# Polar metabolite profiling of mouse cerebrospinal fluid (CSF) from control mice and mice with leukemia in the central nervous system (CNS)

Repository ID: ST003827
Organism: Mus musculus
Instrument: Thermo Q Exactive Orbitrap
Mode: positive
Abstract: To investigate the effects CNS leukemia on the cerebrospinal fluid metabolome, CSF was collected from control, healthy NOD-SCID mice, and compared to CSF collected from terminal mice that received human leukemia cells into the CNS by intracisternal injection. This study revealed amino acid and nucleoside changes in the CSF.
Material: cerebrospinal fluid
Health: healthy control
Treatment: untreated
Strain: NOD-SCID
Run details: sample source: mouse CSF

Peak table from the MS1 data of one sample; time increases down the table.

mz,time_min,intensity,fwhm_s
163.050,8.60,6.3e5,13
273.071,8.60,6.0e5,21
330.128,8.60,5.5e5,30
202.090,8.60,5.3e5,10
140.070,8.60,5.1e5,44
331.043,8.60,4.5e5,13
376.122,8.60,4.4e5,70
86.060,8.63,1.9e6,35
223.092,8.63,1.5e6,13
261.071,8.63,9.3e5,24
87.044,8.63,8.6e5,21
299.086,8.63,7.8e5,27
287.075,8.63,7.6e5,40
120.061,8.63,6.5e5,11
170.081,8.63,5.6e5,25
245.076,8.65,1.9e6,40
319.076,8.65,1.8e6,14
205.118,8.65,1.7e6,14
326.088,8.65,1.7e6,21
304.102,8.65,1.7e6,82
334.112,8.65,1.6e6,71
363.091,8.65,1.6e6,24
150.055,8.65,1.4e6,30
246.060,8.65,1.1e6,19
258.060,8.65,1.0e6,59
85.028,8.65,9.9e5,30
335.107,8.65,9.6e5,29
404.117,8.65,8.7e5,75
287.086,8.65,7.5e5,40
349.075,8.65,7.0e5,11
302.097,8.65,5.3e5,13
333.091,8.65,5.2e5,16
452.139,8.65,5.1e5,30
160.181,8.65,3.4e5,41
257.065,8.68,2.4e6,11
183.076,8.68,2.2e6,24
207.097,8.68,2.0e6,24
308.097,8.68,1.6e6,65
294.117,8.68,1.3e6,25
278.124,8.68,1.3e6,14
380.117,8.68,1.2e6,22
220.048,8.68,1.1e6,13
346.123,8.68,1.1e6,19
338.107,8.68,1.1e6,22
188.055,8.68,1.0e6,25
166.097,8.68,1.0e6,27
272.087,8.68,8.7e5,24
187.107,8.68,8.3e5,25
233.084,8.68,8.3e5,35
329.097,8.68,8.3e5,24
270.108,8.68,8.1e5,27
204.050,8.68,8.0e5,14
304.065,8.68,7.8e5,25
394.133,8.68,7.4e5,41
514.139,8.68,7.3e5,6
110.023,8.68,6.6e5,17
228.086,8.68,6.4e5,32
284.076,8.68,5.9e5,16
403.084,8.68,5.9e5,11
295.084,8.68,5.8e5,51
361.123,8.68,5.7e5,48
269.065,8.68,5.1e5,11
254.086,8.68,5.1e5,16
186.196,8.68,4.8e5,60
246.107,8.68,4.6e5,19
279.685,8.68,4.5e5,6
270.060,8.68,3.7e5,13
324.128,8.71,1.5e6,19
333.080,8.71,1.5e6,14
317.097,8.71,1.5e6,13
352.123,8.71,1.5e6,40
364.123,8.71,1.3e6,48
331.112,8.71,1.1e6,60
175.071,8.71,1.1e6,19
342.119,8.71,1.0e6,11
117.018,8.71,9.4e5,22
326.107,8.71,9.3e5,22
192.059,8.71,8.2e5,10
185.044,8.71,8.2e5,27
165.066,8.71,7.6e5,40
305.086,8.71,6.5e5,13
203.138,8.71,6.5e5,11
192.040,8.71,6.4e5,10
228.050,8.71,6.3e5,17
305.133,8.71,6.0e5,10
204.106,8.71,5.5e5,16
405.112,8.71,5.4e5,11
173.044,8.71,5.3e5,17
402.102,8.71,5.2e5,22
210.061,8.71,5.1e5,10
120.070,8.71,5.1e5,13
463.105,8.71,4.8e5,10
337.123,8.71,4.5e5,27
432.112,8.71,3.4e5,16
351.157,8.73,2.6e6,14
218.065,8.73,2.0e6,36
235.092,8.73,1.9e6,44
288.070,8.73,1.8e6,21
407.081,8.73,1.6e6,17
174.039,8.73,1.6e6,19
272.076,8.73,1.5e6,54
227.066,8.73,1.3e6,24
314.085,8.73,1.3e6,16
306.081,8.73,1.3e6,21
136.060,8.73,1.2e6,8
318.081,8.73,1.2e6,17
352.086,8.73,9.1e5,19
344.097,8.73,8.1e5,68
292.065,8.73,7.5e5,19
328.113,8.73,6.8e5,13
291.082,8.73,6.8e5,27
340.123,8.73,6.6e5,25
190.034,8.73,6.5e5,30
193.090,8.73,5.4e5,22
420.112,8.73,5.2e5,59
357.080,8.73,5.0e5,13
113.023,8.73,5.0e5,17
155.034,8.73,5.0e5,11
286.139,8.73,4.5e5,11
352.104,8.76,1.4e6,6
239.138,8.76,1.3e6,17
176.055,8.76,1.1e6,36
324.091,8.76,1.1e6,27
129.018,8.76,8.2e5,8
260.087,8.76,7.5e5,10
354.082,8.76,7.5e5,55
244.092,8.76,7.1e5,17
390.102,8.76,5.7e5,25
216.097,8.76,5.4e5,21
209.085,8.76,5.3e5,22
379.133,8.76,4.9e5,11
127.086,8.76,4.3e5,11
177.087,8.76,3.9e5,21
349.123,8.78,1.7e6,17
198.097,8.78,1.4e6,33
197.044,8.78,8.3e5,16
338.097,8.78,7.5e5,32
124.073,8.78,6.6e5,6
213.048,8.78,4.9e5,19
389.070,8.78,4.7e5,25
263.095,8.78,4.7e5,90
206.065,8.81,1.9e6,13
218.113,8.81,1.7e6,29
342.043,8.81,1.5e6,11
501.155,8.81,1.5e6,11
132.088,8.81,1.2e6,16
127.039,8.81,1.1e6,33
179.081,8.81,9.8e5,32
132.049,8.81,8.4e5,10
361.075,8.81,5.4e5,19
260.114,8.81,5.2e5,13
387.102,8.81,4.5e5,11
107.065,8.84,2.4e6,13
497.059,8.84,2.2e6,11
214.090,8.84,1.9e6,57
135.096,8.84,1.9e6,13
113.034,8.84,1.1e6,11
288.107,8.84,1.1e6,21
177.043,8.84,1.1e6,13
151.086,8.84,8.8e5,29
371.059,8.84,8.4e5,19
238.082,8.84,4.0e5,8
340.046,8.86,2.6e6,14
448.050,8.86,2.0e6,13
78.067,8.86,2.0e6,10
343.164,8.86,1.9e6,10
336.052,8.86,1.9e6,11
72.055,8.86,1.4e6,11
393.050,8.86,1.1e6,11
124.087,8.86,1.1e6,189
442.059,8.86,1.1e6,11
503.050,8.86,1.0e6,14
391.052,8.86,9.9e5,13
87.055,8.86,9.4e5,13
495.062,8.86,9.3e5,8
721.052,8.86,8.7e5,8
348.068,8.86,8.5e5,11
355.170,8.86,7.3e5,10
233.065,8.86,5.5e5,13
121.076,8.86,5.3e5,59
140.034,8.86,4.8e5,27
719.056,8.89,2.2e6,11
501.053,8.89,2.2e6,10
87.079,8.89,1.5e6,10
164.091,8.89,1.4e6,16
263.145,8.89,1.4e6,10
251.123,8.89,1.2e6,19
707.073,8.89,1.2e6,11
157.074,8.89,1.1e6,17
179.040,8.89,1.1e6,13
275.075,8.89,1.1e6,27
396.112,8.89,1.0e6,35
182.044,8.89,1.0e6,19
156.070,8.89,9.8e5,14
440.139,8.89,9.5e5,19
95.060,8.89,9.1e5,203
342.102,8.89,8.0e5,14
156.085,8.89,7.6e5,49
450.046,8.89,7.2e5,13
230.095,8.89,6.8e5,22
